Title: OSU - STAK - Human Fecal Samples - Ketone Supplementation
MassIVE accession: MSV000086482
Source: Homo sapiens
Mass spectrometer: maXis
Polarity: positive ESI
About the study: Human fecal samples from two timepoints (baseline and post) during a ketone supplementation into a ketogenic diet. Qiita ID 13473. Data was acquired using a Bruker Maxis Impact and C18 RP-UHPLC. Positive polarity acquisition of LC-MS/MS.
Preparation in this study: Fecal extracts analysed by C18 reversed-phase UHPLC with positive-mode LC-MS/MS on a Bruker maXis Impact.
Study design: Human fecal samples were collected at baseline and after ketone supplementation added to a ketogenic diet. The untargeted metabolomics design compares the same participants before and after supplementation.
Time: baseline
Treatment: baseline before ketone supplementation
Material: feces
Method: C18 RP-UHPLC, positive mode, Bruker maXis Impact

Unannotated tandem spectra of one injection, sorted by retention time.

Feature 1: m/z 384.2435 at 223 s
top | 89.061
high | 133.089 / 73.030
mid | 180.106 / 177.115 / 134.093 / 124.082 / 102.070 / 90.064 / 87.046 / 80.055 / 58.044
low | 146.097 / 131.071 / 120.080 / 111.075

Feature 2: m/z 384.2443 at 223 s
top | 133.088 / 89.061
high | 102.069 / 73.030
mid | 270.189 / 260.155 / 258.143 / 180.105 / 177.114 / 146.098 / 124.082 / 87.045 / 80.056 / 71.050 / 58.043
low | 382.203 / 261.134 / 259.147 / 224.182 / 166.089 / 137.062 / 134.092 / 131.074 / 126.093 / 120.083 / 107.085 / 86.098

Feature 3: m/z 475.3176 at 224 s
top | 268.174 / 255.166 / 254.180 / 229.159 / 211.151
high | 310.701 / 296.206 / 287.182 / 261.166 / 242.158 / 120.083 / 86.061
mid | 346.220 / 313.196 / 311.203 / 297.693 / 296.707 / 235.149 / 230.163 / 228.143 / 219.155 / 213.140 / 209.133 / 202.127 / 200.131 / 183.119 / 176.111 / 170.111 / 164.110 / 157.103 / 150.094 / 138.094 / 124.078 / 112.077 / 98.061 / 70.066

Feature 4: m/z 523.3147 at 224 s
top | 133.088 / 89.061
high | 177.116 / 155.073 / 111.046 / 87.045
mid | 520.277 / 375.208 / 331.184 / 287.154 / 243.127 / 239.154 / 215.144 / 199.102 / 195.127 / 180.105 / 175.100 / 151.098 / 137.062 / 134.092 / 131.072 / 113.061 / 99.046 / 95.051
low | 521.271 / 419.241 / 412.331 / 393.218 / 349.192 / 283.182 / 153.058 / 139.078 / 91.050 / 90.065 / 81.035 / 73.029

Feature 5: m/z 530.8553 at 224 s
top | 309.214 / 268.174 / 255.166
high | 324.211 / 323.709 / 310.701 / 309.715 / 287.181 / 267.188 / 261.165 / 242.157
mid | 372.236 / 366.237 / 352.242 / 351.741 / 313.197 / 311.203 / 310.217 / 297.692 / 281.183 / 235.149 / 224.159 / 209.132 / 202.127 / 200.130 / 190.127 / 177.115 / 176.110 / 164.110 / 150.094 / 138.094 / 133.088 / 124.078 / 98.061 / 89.061 / 86.062

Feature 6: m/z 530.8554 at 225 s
top | 309.214 / 268.174 / 255.165
high | 323.709 / 310.701 / 309.716 / 267.188 / 242.158 / 86.062
mid | 372.236 / 366.739 / 366.237 / 351.741 / 324.211 / 313.196 / 311.203 / 310.218 / 297.693 / 287.182 / 281.182 / 261.165 / 235.149 / 224.159 / 209.133 / 202.127 / 200.132 / 190.126 / 176.111 / 164.110 / 150.094 / 138.094 / 133.089 / 124.078 / 112.078 / 98.061 / 89.061

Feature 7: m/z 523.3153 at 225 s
top | 133.089 / 89.061
mid | 521.263 / 520.780 / 331.183 / 287.154 / 243.127 / 239.154 / 199.101 / 195.125 / 180.105 / 177.116 / 175.101 / 157.089 / 155.073 / 151.099 / 137.062 / 134.092 / 131.072 / 113.061 / 111.046 / 99.046 / 91.048 / 87.045 / 73.030
low | 520.273 / 393.222 / 375.206 / 349.190 / 305.165 / 215.147 / 178.118 / 136.078 / 95.051 / 83.050 / 81.035

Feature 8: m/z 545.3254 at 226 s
top | 133.088 / 89.061
high | 177.115 / 155.073 / 111.046
mid | 542.791 / 542.340 / 542.289 / 437.243 / 393.218 / 375.211 / 349.189 / 331.183 / 305.164 / 287.155 / 283.181 / 261.135 / 243.127 / 239.155 / 199.101 / 195.126 / 175.100 / 157.089 / 151.099 / 137.062 / 134.093 / 131.073 / 113.061 / 99.046 / 95.051 / 87.046 / 81.035 / 73.029
low | 543.291 / 217.109 / 91.049

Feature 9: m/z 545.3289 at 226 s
top | 133.088 / 89.061
high | 177.116 / 155.073 / 87.045
mid | 542.286 / 437.244 / 393.218 / 375.209 / 331.183 / 287.157 / 283.180 / 243.128 / 239.154 / 199.100 / 195.126 / 175.101 / 151.099 / 137.062 / 134.092 / 131.072 / 113.062 / 111.046 / 99.045 / 95.051 / 90.065 / 73.030
low | 542.341 / 320.708 / 305.164 / 221.143 / 157.090 / 109.067 / 91.049 / 83.050 / 81.035

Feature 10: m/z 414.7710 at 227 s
top | 133.088 / 89.061
high | 124.082
mid | 349.192 / 347.178 / 331.182 / 294.114 / 236.115 / 217.109 / 180.103 / 177.118 / 144.076 / 137.060 / 120.084 / 107.050 / 102.069 / 90.064 / 87.046 / 86.099 / 80.056 / 73.029
low | 412.220 / 391.203 / 353.112 / 293.160 / 257.132 / 255.151 / 252.109 / 215.069 / 166.087 / 150.093 / 146.096 / 139.040 / 134.094 / 116.075 / 86.061

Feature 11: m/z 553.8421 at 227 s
top | 133.088 / 89.061
high | 437.244 / 393.218 / 349.191 / 177.116
mid | 551.331 / 550.830 / 550.330 / 503.254 / 481.270 / 419.236 / 375.211 / 331.182 / 305.164 / 287.156 / 283.181 / 261.135 / 243.128 / 239.154 / 217.109 / 199.101 / 195.127 / 180.104 / 175.101 / 173.082 / 155.073 / 151.098 / 137.062 / 131.072 / 113.063 / 111.046 / 99.045 / 95.050 / 90.064 / 87.046

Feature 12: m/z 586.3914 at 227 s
top | 364.750 / 323.710 / 322.222 / 310.701 / 255.166
high | 379.245 / 366.237 / 365.251 / 336.718 / 324.211 / 322.723 / 297.693 / 268.173 / 242.158 / 133.088 / 89.061
mid | 577.889 / 577.387 / 437.246 / 393.219 / 379.746 / 366.739 / 353.228 / 349.191 / 337.221 / 323.225 / 311.203 / 298.194 / 287.182 / 281.182 / 279.694 / 261.165 / 235.149 / 177.116 / 155.074 / 86.062

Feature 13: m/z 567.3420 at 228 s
top | 133.088 / 89.061
high | 155.073
mid | 565.304 / 564.805 / 564.302 / 481.271 / 437.243 / 393.218 / 375.208 / 349.191 / 331.182 / 305.164 / 287.155 / 283.181 / 261.138 / 243.127 / 239.154 / 199.100 / 195.127 / 177.116 / 175.100 / 137.062 / 134.092 / 131.073 / 113.061 / 111.046 / 99.046 / 95.051 / 90.065 / 87.045
low | 217.110 / 157.089 / 151.099 / 91.048 / 81.035

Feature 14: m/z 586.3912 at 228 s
top | 364.749 / 323.710 / 322.222 / 310.701 / 255.165 / 133.088
high | 379.245 / 366.237 / 365.251 / 336.717 / 324.211 / 322.724 / 297.693 / 268.174 / 242.157 / 89.061
mid | 577.387 / 481.272 / 437.244 / 393.219 / 379.746 / 366.739 / 349.191 / 337.218 / 311.203 / 305.164 / 298.193 / 287.180 / 281.181 / 279.695 / 261.165 / 261.137 / 243.128 / 177.116 / 155.074 / 86.062

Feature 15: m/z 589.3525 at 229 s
top | 364.750 / 323.710 / 322.222 / 310.701 / 255.166
high | 586.818 / 586.315 / 379.245 / 366.237 / 365.251 / 336.718 / 324.211 / 322.723 / 311.203 / 297.694 / 279.695 / 268.173 / 242.158 / 133.088 / 89.061
mid | 587.318 / 437.244 / 393.218 / 379.746 / 366.738 / 349.191 / 337.218 / 305.164 / 298.195 / 287.181 / 281.182 / 261.165 / 261.137 / 235.149 / 177.116 / 86.062

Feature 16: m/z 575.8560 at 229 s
top | 133.088 / 89.061
high | 437.245 / 393.217 / 177.116
mid | 503.258 / 481.272 / 375.209 / 349.191 / 331.181 / 327.207 / 305.164 / 287.156 / 283.181 / 261.136 / 243.128 / 239.154 / 217.109 / 199.101 / 195.127 / 175.101 / 173.083 / 155.074 / 151.099 / 137.062 / 134.091 / 131.074 / 113.062 / 111.046 / 99.045 / 95.050 / 90.065 / 87.045
low | 565.295 / 463.263 / 459.229

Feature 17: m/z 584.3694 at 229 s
top | 323.710 / 322.222 / 310.702 / 255.166
high | 379.245 / 366.237 / 365.251 / 364.750 / 336.717 / 324.211 / 322.724 / 297.694 / 268.174 / 242.157 / 133.088 / 89.061
mid | 577.385 / 481.273 / 437.246 / 393.218 / 379.746 / 366.739 / 349.191 / 337.219 / 311.204 / 305.164 / 298.195 / 287.182 / 281.182 / 279.695 / 261.165 / 261.138 / 209.133 / 177.116 / 164.110 / 86.061

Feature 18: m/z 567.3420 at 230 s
top | 133.088 / 89.061
high | 177.116
mid | 564.303 / 393.217 / 375.209 / 287.154 / 243.128 / 239.155 / 199.101 / 195.126 / 175.099 / 155.073 / 137.063 / 134.092 / 131.072 / 113.062 / 111.046 / 99.045 / 95.051 / 90.064 / 87.045
low | 565.299 / 437.245 / 419.233 / 331.182 / 327.209 / 305.160 / 283.180 / 221.141 / 157.089 / 151.099 / 81.034

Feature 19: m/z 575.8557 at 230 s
top | 133.088 / 89.061
high | 177.115
mid | 525.299 / 481.271 / 437.242 / 419.237 / 393.216 / 375.209 / 349.190 / 331.182 / 327.211 / 305.163 / 287.156 / 283.181 / 261.136 / 243.127 / 239.153 / 217.109 / 199.100 / 195.127 / 175.100 / 173.083 / 155.074 / 151.099 / 137.063 / 134.092 / 131.072 / 113.061 / 111.046 / 99.046 / 95.051 / 87.045
low | 547.283 / 463.264 / 157.089

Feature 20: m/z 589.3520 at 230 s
top | 323.710 / 322.222 / 310.701 / 255.166 / 133.088 / 89.061
high | 379.245 / 365.251 / 364.749 / 336.717 / 324.211 / 322.723 / 311.203 / 297.693 / 268.174 / 242.158 / 177.116
mid | 586.817 / 586.316 / 437.245 / 393.218 / 379.745 / 366.739 / 366.237 / 337.219 / 323.225 / 287.180 / 281.182 / 279.694 / 261.165 / 243.128 / 199.100 / 155.074 / 111.046 / 87.046 / 86.061

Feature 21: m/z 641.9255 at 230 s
top | 379.245 / 377.758 / 310.701 / 255.165
high | 420.284 / 392.253 / 379.745 / 378.259 / 366.236 / 336.717 / 335.230 / 323.709 / 311.203 / 297.693 / 268.174 / 242.157
mid | 633.423 / 632.921 / 435.281 / 434.781 / 421.773 / 420.787 / 392.754 / 378.762 / 366.738 / 353.228 / 337.220 / 335.731 / 324.210 / 298.195 / 287.182 / 284.686 / 281.181 / 261.166 / 164.110 / 86.061

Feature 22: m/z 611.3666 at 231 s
top | 608.329 / 133.088 / 89.061
high | 609.330 / 608.831 / 437.245 / 393.217 / 349.191 / 261.136 / 177.116
mid | 609.833 / 547.282 / 525.299 / 481.271 / 438.249 / 394.221 / 375.209 / 331.182 / 305.163 / 287.155 / 243.127 / 239.154 / 217.109 / 199.101 / 195.127 / 175.100 / 173.082 / 155.074 / 137.062 / 134.092 / 131.073 / 111.046 / 95.051 / 87.045

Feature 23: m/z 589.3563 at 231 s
top | 322.222 / 133.088 / 89.061
high | 364.750 / 323.710 / 322.724 / 310.701 / 268.174 / 255.166 / 242.158 / 177.116
mid | 379.746 / 379.245 / 366.237 / 365.251 / 337.217 / 336.717 / 324.211 / 311.203 / 297.693 / 287.181 / 287.156 / 281.182 / 279.695 / 261.166 / 243.128 / 239.155 / 199.101 / 195.127 / 155.074 / 137.062 / 113.062 / 111.046 / 95.051 / 87.046 / 86.061

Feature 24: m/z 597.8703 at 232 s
top | 133.089 / 89.061
high | 177.117
mid | 525.298 / 481.273 / 437.245 / 393.219 / 375.208 / 349.191 / 331.182 / 327.209 / 305.166 / 287.154 / 283.181 / 261.137 / 243.128 / 239.155 / 217.109 / 199.101 / 195.126 / 175.100 / 173.083 / 155.073 / 151.100 / 137.062 / 134.092 / 113.062 / 111.046 / 99.046 / 95.051 / 87.046
low | 371.237 / 322.222 / 266.157 / 221.144 / 131.072

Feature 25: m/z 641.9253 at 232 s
top | 377.758 / 310.701
high | 420.285 / 392.253 / 379.747 / 379.246 / 378.259 / 366.237 / 335.230 / 324.211 / 323.709 / 311.203 / 297.693 / 268.174 / 255.166 / 242.157 / 133.088
mid | 633.423 / 632.921 / 435.281 / 434.780 / 421.773 / 420.787 / 392.755 / 378.761 / 366.738 / 353.229 / 336.717 / 335.732 / 298.195 / 287.179 / 284.685 / 177.115 / 164.110 / 89.061 / 86.062

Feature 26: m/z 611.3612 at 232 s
top | 133.088 / 89.061
high | 608.831 / 608.330 / 437.245 / 177.116
mid | 609.332 / 608.387 / 525.298 / 482.276 / 481.271 / 438.247 / 419.236 / 393.219 / 375.209 / 349.191 / 331.182 / 305.164 / 287.155 / 261.137 / 243.128 / 239.154 / 217.109 / 199.100 / 195.127 / 175.101 / 173.083 / 155.074 / 137.063 / 134.092 / 131.073 / 113.061 / 111.046 / 99.046 / 95.051 / 87.045

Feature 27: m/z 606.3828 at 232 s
top | 133.088 / 89.061
high | 481.271 / 437.246 / 393.219 / 177.116
mid | 569.329 / 525.300 / 419.236 / 375.210 / 349.191 / 343.173 / 331.182 / 327.211 / 305.164 / 287.155 / 283.181 / 261.137 / 243.128 / 239.155 / 221.142 / 217.110 / 199.100 / 195.127 / 175.100 / 173.082 / 155.073 / 151.098 / 137.063 / 134.092 / 131.073 / 113.060 / 111.046 / 99.045 / 95.052 / 87.045

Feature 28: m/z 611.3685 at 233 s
top | 133.088 / 89.061
high | 177.116
mid | 609.329 / 608.830 / 608.387 / 608.329 / 481.273 / 437.245 / 393.219 / 375.209 / 349.191 / 331.182 / 305.164 / 287.155 / 243.127 / 239.154 / 199.101 / 195.127 / 175.100 / 155.073 / 137.062 / 134.091 / 131.072 / 113.062 / 111.046 / 99.046 / 95.051 / 87.046
low | 525.300 / 419.236 / 283.183 / 261.136 / 221.143 / 91.048 / 90.065

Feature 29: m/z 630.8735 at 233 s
top | 133.088 / 89.061
high | 437.244 / 177.116
mid | 525.299 / 481.271 / 438.248 / 419.237 / 393.218 / 375.209 / 349.190 / 331.183 / 305.163 / 287.155 / 283.182 / 261.137 / 243.128 / 239.155 / 221.143 / 217.109 / 199.100 / 195.126 / 175.100 / 173.083 / 155.073 / 137.062 / 134.092 / 131.073 / 113.061 / 111.046 / 99.046 / 95.051 / 87.046
low | 482.276 / 463.264 / 151.099

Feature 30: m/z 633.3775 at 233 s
top | 630.343 / 133.088 / 89.061
high | 630.845 / 481.272 / 437.245 / 393.218 / 349.190 / 305.163 / 261.137 / 177.116
mid | 631.847 / 631.348 / 609.323 / 525.298 / 482.275 / 438.247 / 419.237 / 394.222 / 375.209 / 331.182 / 287.155 / 243.128 / 239.154 / 217.109 / 199.100 / 195.126 / 173.082 / 155.073 / 137.062 / 134.092 / 131.073 / 113.062 / 111.046 / 99.046 / 87.046

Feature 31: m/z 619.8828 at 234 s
top | 133.088 / 89.061
high | 177.115
mid | 540.018 / 525.298 / 481.271 / 478.000 / 437.244 / 393.218 / 375.208 / 349.191 / 331.181 / 327.208 / 311.088 / 305.163 / 287.154 / 283.181 / 261.137 / 243.128 / 239.155 / 221.143 / 217.109 / 199.100 / 195.126 / 175.100 / 173.083 / 155.074 / 151.099 / 137.062 / 134.092 / 131.073 / 113.061 / 111.046 / 99.046 / 95.051 / 87.046

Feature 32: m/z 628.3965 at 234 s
top | 133.088 / 89.061
high | 481.271 / 437.245 / 393.218 / 177.116
mid | 609.325 / 569.324 / 525.299 / 438.249 / 419.235 / 375.208 / 371.237 / 349.191 / 331.181 / 305.164 / 287.155 / 283.181 / 261.137 / 243.128 / 239.154 / 221.144 / 217.109 / 199.100 / 195.127 / 175.100 / 173.082 / 157.089 / 155.073 / 137.062 / 134.092 / 131.073 / 113.062 / 111.046 / 95.050 / 87.045

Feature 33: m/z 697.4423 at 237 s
top | 433.281 / 390.754 / 379.234 / 366.226 / 310.692 / 297.684 / 133.085
high | 688.939 / 688.438 / 481.258 / 447.776 / 437.233 / 434.767 / 433.783 / 392.241 / 391.256 / 379.736 / 366.727 / 323.700 / 311.194 / 255.158 / 242.151 / 177.111 / 89.059
mid | 689.441 / 525.284 / 448.278 / 435.270 / 421.760 / 393.206 / 392.743 / 353.219 / 349.181 / 336.708 / 324.201 / 298.187

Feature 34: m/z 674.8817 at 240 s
top | 133.084
high | 177.110 / 89.059
mid | 481.259 / 437.232 / 419.224 / 375.198 / 331.174 / 327.198 / 287.148 / 283.173 / 243.121 / 239.147 / 221.137 / 199.095 / 195.121 / 175.095 / 155.069 / 137.059 / 134.088 / 131.069 / 113.059 / 111.042 / 87.043
low | 525.285 / 463.249 / 393.208 / 349.180 / 305.157 / 157.084 / 99.043 / 95.048 / 90.062

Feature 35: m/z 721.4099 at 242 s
top | 133.085
high | 718.878 / 718.376 / 525.283 / 481.258 / 437.232 / 393.206 / 349.181 / 177.111 / 89.058
mid | 719.882 / 719.440 / 719.379 / 613.335 / 570.311 / 569.310 / 526.286 / 482.261 / 438.236 / 419.226 / 375.198 / 331.172 / 305.155 / 287.147 / 261.129 / 243.121 / 221.137 / 217.103 / 199.094 / 175.095 / 155.070 / 137.058 / 134.088 / 131.068 / 111.043 / 87.043

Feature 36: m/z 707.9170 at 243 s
top | 133.084
high | 177.111 / 89.059
mid | 569.311 / 525.284 / 481.260 / 437.231 / 419.224 / 393.208 / 375.197 / 371.225 / 349.180 / 331.171 / 327.200 / 305.153 / 287.148 / 283.172 / 261.129 / 243.121 / 239.148 / 221.137 / 199.095 / 175.095 / 157.085 / 155.068 / 137.058 / 134.088 / 131.069 / 113.059 / 111.043 / 95.047 / 87.043
low | 613.338 / 463.253 / 415.250 / 99.043

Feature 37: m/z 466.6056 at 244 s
top | 180.100 / 133.085 / 89.058
high | 346.129 / 87.043
mid | 464.244 / 464.197 / 422.301 / 349.180 / 347.134 / 344.171 / 328.111 / 303.170 / 298.154 / 285.161 / 261.125 / 255.159 / 195.118 / 181.102 / 177.109 / 176.106 / 166.083 / 156.075 / 155.071 / 137.058 / 134.087 / 131.069 / 124.073 / 117.071 / 113.057 / 112.072 / 111.043 / 110.072 / 102.066 / 99.042 / 95.047

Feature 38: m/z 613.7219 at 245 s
top | 438.274 / 437.281 / 401.249 / 392.911 / 366.227 / 364.227 / 355.889 / 310.692
high | 475.296 / 465.966 / 447.279 / 446.943 / 438.941 / 437.950 / 434.769 / 429.935 / 421.761 / 410.257 / 409.923 / 409.263 / 408.928 / 401.918 / 393.246 / 379.234 / 356.225 / 346.883 / 327.203 / 323.701 / 318.866 / 311.194 / 297.686 / 255.159 / 242.148 / 190.121 / 138.090 / 86.059

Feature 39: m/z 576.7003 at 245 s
top | 401.249 / 400.258 / 364.225 / 310.692 / 255.157 / 86.059
high | 438.273 / 429.934 / 428.943 / 410.256 / 400.926 / 392.911 / 392.243 / 379.737 / 379.233 / 372.901 / 366.227 / 364.896 / 355.889 / 353.219 / 336.709 / 327.206 / 324.202 / 323.701 / 318.867 / 311.197 / 309.859 / 297.684 / 268.165 / 242.152 / 164.105 / 138.090
mid | 429.276 / 371.906 / 190.122 / 112.076

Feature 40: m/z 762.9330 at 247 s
top | 133.085
high | 177.111 / 89.059
mid | 569.312 / 525.286 / 481.259 / 437.232 / 419.224 / 393.207 / 375.199 / 349.182 / 331.173 / 305.156 / 287.147 / 283.173 / 243.121 / 239.148 / 221.137 / 199.096 / 175.096 / 155.069 / 137.058 / 134.088 / 131.068 / 111.043 / 87.043
low | 613.335 / 463.249 / 371.224 / 327.200 / 265.164 / 261.130 / 195.122 / 178.115 / 113.058 / 95.047
